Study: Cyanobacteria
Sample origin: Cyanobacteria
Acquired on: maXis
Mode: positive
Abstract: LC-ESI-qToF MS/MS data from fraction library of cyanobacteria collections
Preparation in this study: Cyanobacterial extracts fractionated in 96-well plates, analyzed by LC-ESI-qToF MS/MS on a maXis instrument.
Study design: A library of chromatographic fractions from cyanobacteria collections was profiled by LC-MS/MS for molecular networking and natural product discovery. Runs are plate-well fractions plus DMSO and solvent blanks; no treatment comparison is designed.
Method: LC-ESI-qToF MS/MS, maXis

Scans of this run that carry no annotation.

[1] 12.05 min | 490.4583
High [30-100%]	488.711, 488.565, 217.024, 263.736, 359.117, 451.219, 453.551, 194.151, 236.243, 418.486, 488.594, 461.432, 357.316, 372.399, 487.555, 269.260, 307.302, 487.460

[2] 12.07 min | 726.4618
High [30-100%]	685.763, 686.767
Mid [5-30%]	687.771
Low [0-5%]	688.777

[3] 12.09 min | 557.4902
High [30-100%]	279.257
Mid [5-30%]	555.607, 555.570, 280.260, 516.651, 180.876, 539.611, 554.666, 490.571, 509.694, 526.456, 554.761, 159.153, 491.585, 555.004, 216.973, 265.877, 449.187, 555.553, 281.278, 509.542, 537.500, 161.140, 374.419, 121.016, 263.183, 284.982, 355.215

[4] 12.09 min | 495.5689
High [30-100%]	227.006, 159.006
Mid [5-30%]	493.675, 431.015, 492.594, 204.123, 218.012, 295.025, 452.462, 228.256, 408.260, 455.422, 493.107, 228.013, 493.408, 130.155, 269.289, 493.741, 270.253, 453.445, 492.564, 493.517, 492.673, 458.503, 375.753, 479.479, 99.092, 329.258

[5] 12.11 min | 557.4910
High [30-100%]	279.259
Mid [5-30%]	554.018, 555.604, 431.025, 555.568, 280.263, 555.006, 555.476, 490.575, 555.972, 554.601, 554.669, 303.309, 173.936, 557.499, 135.856, 352.980, 347.375, 491.083, 491.575, 526.436, 227.002, 515.831, 148.114, 487.456, 514.611, 282.343, 306.197

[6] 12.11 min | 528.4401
High [30-100%]	348.331, 525.406, 227.006, 525.729, 158.999
Mid [5-30%]	301.282, 187.120, 283.297, 526.437, 299.233, 432.508, 525.486, 275.262, 363.242, 244.153, 487.473, 526.810, 282.343, 294.248, 488.586, 492.664, 484.450, 525.536, 131.989, 397.691, 526.577, 526.765, 137.165

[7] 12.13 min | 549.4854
High [30-100%]	547.730, 547.635, 530.741, 547.597, 227.059, 321.369, 546.635, 343.313, 508.804, 541.099, 283.338, 321.401, 433.250, 461.459
Mid [5-30%]	410.431, 546.677, 298.300, 135.179, 505.576, 130.050, 372.334, 547.960, 158.869, 259.137, 521.795, 506.794, 514.568, 547.117

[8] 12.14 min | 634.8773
High [30-100%]	363.103, 227.060, 159.040, 431.119
Mid [5-30%]	499.137, 632.821, 632.726, 482.760, 433.119, 91.027, 395.370, 183.056, 287.336, 564.759, 146.194, 432.117, 603.520, 631.844, 632.982, 539.702, 160.129, 510.818, 617.859, 621.203, 109.149, 125.926, 208.241, 569.684

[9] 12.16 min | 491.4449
High [30-100%]	489.659, 489.724, 227.059, 310.328, 421.493, 431.007, 293.323, 221.054, 420.478, 487.414, 235.259, 488.555, 295.071, 435.515, 488.701, 189.070, 278.265, 489.516, 459.408, 363.716, 449.466, 470.331, 489.081, 489.567, 357.321

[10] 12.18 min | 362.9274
High [30-100%]	227.060, 159.040
Mid [5-30%]	361.409, 361.322, 236.271, 105.062, 223.243, 193.176
Low [0-5%]	157.023, 299.350, 149.096, 247.248, 360.388, 121.159, 226.938, 349.370, 360.343, 233.192, 249.199, 297.270, 227.151, 228.063, 295.074, 279.311, 361.375

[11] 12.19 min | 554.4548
High [30-100%]	279.324, 374.443, 551.719, 552.879, 227.062, 551.668, 552.736, 353.059, 551.612
Mid [5-30%]	552.616, 154.155, 277.348, 375.447, 348.931, 323.399, 268.755, 287.289, 516.757, 518.571, 551.904, 454.557, 538.780, 173.075, 285.050, 363.093, 488.652, 552.091, 207.237

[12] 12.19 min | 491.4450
High [30-100%]	489.662, 227.058, 489.059
Mid [5-30%]	488.572, 217.080, 375.734, 491.448, 111.098, 322.297, 433.453, 277.273, 408.176, 326.158, 249.872, 323.299, 431.511, 488.710, 402.765, 262.316, 309.386, 422.393, 459.054, 400.837, 488.043, 488.501, 489.736, 489.524

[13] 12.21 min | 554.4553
High [30-100%]	374.356, 279.258, 552.743, 282.340, 375.356, 551.749, 225.244
Mid [5-30%]	551.486, 552.927, 303.310, 219.267, 207.222, 465.663, 295.352, 208.812, 311.369, 524.496, 420.971, 273.243, 295.010, 263.305, 312.389, 385.415, 518.374, 551.560, 290.271, 159.009, 189.207

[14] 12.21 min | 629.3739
High [30-100%]	559.623, 627.647, 420.443, 626.621, 452.444, 227.004, 242.096, 626.579, 320.315, 187.193, 563.574, 598.511, 224.939, 225.130, 256.085, 313.340, 625.621, 351.301, 563.432, 201.000, 354.978, 571.491, 599.529, 188.085, 343.315, 265.246, 337.214, 375.312

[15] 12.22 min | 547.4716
High [30-100%]	545.494, 481.373, 454.419, 545.544, 466.849, 129.083, 266.031, 364.418, 497.304, 291.122, 293.238, 545.387, 545.428, 225.240, 227.004, 545.582, 409.800, 140.174, 479.199, 231.239, 299.266, 100.867, 259.091, 321.310, 544.628, 359.420, 539.290, 193.124

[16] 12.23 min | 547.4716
High [30-100%]	547.469
Low [0-5%]	545.368, 322.219, 321.221, 545.452, 545.540, 481.256, 179.055, 413.273, 544.677, 366.025, 158.974, 167.013, 362.031, 477.276, 463.384, 511.318, 532.452, 146.117, 277.135, 470.332, 466.531, 508.383, 437.787, 484.384, 303.214, 477.454, 418.842

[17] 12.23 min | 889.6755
High [30-100%]	889.672, 685.466
Mid [5-30%]	226.952, 788.571, 886.560, 770.546, 886.671, 501.357, 661.468, 885.664, 686.463, 887.596, 769.555, 673.466, 609.264, 701.454, 417.292, 616.425, 321.136, 657.484, 787.559, 494.555, 715.515, 827.533, 887.670, 575.318, 771.568, 362.921

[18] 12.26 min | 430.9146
High [30-100%]	226.952, 158.966
Mid [5-30%]	429.315, 191.113, 362.926, 429.353, 361.309, 226.813, 428.272, 167.098, 160.978, 165.090, 228.967, 339.214, 428.737, 387.227, 428.344, 159.973, 364.805, 429.239, 183.021, 224.934, 294.949, 364.243, 156.994, 227.953

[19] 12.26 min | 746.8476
High [30-100%]	746.847, 744.739, 226.949
Mid [5-30%]	710.391, 743.545, 744.824, 270.978, 709.375, 349.272, 681.512, 303.184, 249.109, 218.913, 387.204, 619.696, 681.453, 331.213, 422.235, 703.405, 681.407, 695.736, 158.961, 200.948, 518.350, 743.364, 299.209, 607.476, 330.055

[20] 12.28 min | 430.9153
High [30-100%]	226.951, 158.966
Mid [5-30%]	429.321, 227.951, 361.235, 429.238, 228.957, 100.113, 294.940, 412.419, 415.318, 303.068, 362.189, 295.091, 226.899, 429.159, 360.222

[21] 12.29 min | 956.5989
High [30-100%]	394.330, 956.601, 395.332, 226.956
Mid [5-30%]	494.384, 940.577, 638.282, 939.597, 938.582, 906.558, 466.534, 954.687, 344.163, 659.315, 952.714, 463.301, 406.210, 851.611, 158.963, 320.225, 941.599, 313.182, 430.922, 200.130, 351.214, 271.154, 954.541, 362.178

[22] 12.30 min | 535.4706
High [30-100%]	535.469
Mid [5-30%]	518.487, 262.254
Low [0-5%]	533.381, 519.490, 226.952, 532.350, 533.325, 533.446, 533.845, 263.251, 531.388, 245.228, 500.480, 254.293, 532.547, 532.453, 301.217, 489.984, 533.259, 239.226, 301.819, 121.103, 373.894, 532.867, 430.911, 269.992, 532.630

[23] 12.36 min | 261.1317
High [30-100%]	261.131
Mid [5-30%]	259.073, 259.290, 259.021, 259.207, 203.105

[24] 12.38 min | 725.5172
High [30-100%]	685.435, 725.515, 686.438
Mid [5-30%]	548.538, 402.306, 497.309, 469.271, 721.487, 723.494, 401.310, 685.609, 687.441, 285.255, 588.481, 723.652
Low [0-5%]	501.359, 583.481, 267.224, 310.785, 375.205, 211.199, 224.245, 437.471, 325.867, 345.236, 517.357, 604.726, 107.089

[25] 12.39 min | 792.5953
High [30-100%]	792.590, 757.039, 725.513
Mid [5-30%]	226.954, 789.528, 130.160, 469.278, 98.095, 507.150, 790.542, 385.240, 643.412, 726.526, 259.281, 185.043, 657.417, 775.264, 523.631, 174.134, 235.141, 420.277, 472.294, 484.201, 516.343, 535.282, 563.291, 721.661, 125.098

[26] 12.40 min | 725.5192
High [30-100%]	685.437, 725.518, 686.441
Mid [5-30%]	469.275, 687.444, 226.949, 722.586, 723.491, 721.481, 401.320, 723.581, 722.480, 524.812, 455.120, 554.869, 170.111, 322.231, 589.506, 716.539, 313.270, 318.907, 470.299, 301.181, 362.927, 659.573
Low [0-5%]	184.889, 578.378, 671.456

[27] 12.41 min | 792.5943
High [30-100%]	792.596, 725.512
Mid [5-30%]	756.520, 757.036, 790.599, 524.621, 726.538, 236.147, 223.097, 363.218, 699.141, 353.267, 624.864, 164.918, 522.590, 662.454, 244.187, 525.428, 751.333, 534.264, 657.383, 689.587, 242.868, 318.108, 467.309, 540.326, 425.414, 440.173

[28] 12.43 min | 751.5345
High [30-100%]	751.535
Mid [5-30%]	709.384, 747.844, 711.378, 469.279, 226.949, 749.500, 495.307
Low [0-5%]	523.324, 710.383, 494.569, 470.280, 589.490, 497.308, 430.908, 706.474, 749.909, 685.427, 749.615, 265.113, 583.462, 163.099, 748.548, 712.385, 125.102, 158.965, 270.153, 285.998

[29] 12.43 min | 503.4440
High [30-100%]	503.445
Mid [5-30%]	501.332, 500.522, 501.417
Low [0-5%]	434.210, 501.383, 249.181, 258.800, 320.875, 192.113, 221.115, 228.969, 252.872, 500.424, 488.445, 500.277, 501.243, 501.529, 226.947, 300.966, 404.982, 371.156, 501.484

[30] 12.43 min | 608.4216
High [30-100%]	608.423
Mid [5-30%]	226.953, 282.313, 606.653, 235.169, 605.412, 546.616, 361.221, 135.002, 554.503, 319.226, 521.594, 416.212, 283.323, 471.940, 326.942, 336.926, 525.276, 282.288, 299.160, 476.282, 606.892, 375.209, 606.387, 235.134, 605.460, 323.198, 360.133

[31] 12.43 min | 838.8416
High [30-100%]	226.951, 634.876
Mid [5-30%]	433.341, 566.892, 702.868, 362.926, 430.915, 498.896, 836.560, 216.924, 158.964, 757.038, 429.276, 227.959, 835.557, 133.051, 349.242, 770.908, 173.077, 581.243, 291.196, 581.397, 707.463, 430.981, 142.943, 451.911, 521.207, 700.599

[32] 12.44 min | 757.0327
High [30-100%]	757.033, 753.541
Mid [5-30%]	754.541, 752.546, 226.955, 538.610, 755.521, 755.448, 738.719, 755.106, 713.452, 159.975, 347.155, 243.944, 294.945, 362.927, 535.267, 183.064, 188.153, 255.059, 517.448, 471.287, 596.518, 679.433, 146.118, 216.927, 340.219, 556.891

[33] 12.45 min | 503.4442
High [30-100%]	503.443
Mid [5-30%]	501.419, 500.517, 439.159, 501.336
Low [0-5%]	501.528, 500.386, 301.218, 437.251, 427.307, 459.284, 232.093, 225.119, 283.981, 320.865, 211.072, 184.885, 462.450, 158.963, 353.232, 158.027, 217.003, 265.187, 368.947, 399.322, 500.788, 371.164, 433.334

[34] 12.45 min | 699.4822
High [30-100%]	699.480
Mid [5-30%]	613.442, 430.913, 226.951, 498.902, 362.930, 158.966, 614.441
Low [0-5%]	566.893, 527.412, 615.436, 697.643, 440.313, 697.574, 242.925, 412.391, 504.531, 669.441, 140.906, 294.944, 490.857, 653.483, 662.436, 423.436, 458.423, 609.368, 673.464, 363.228
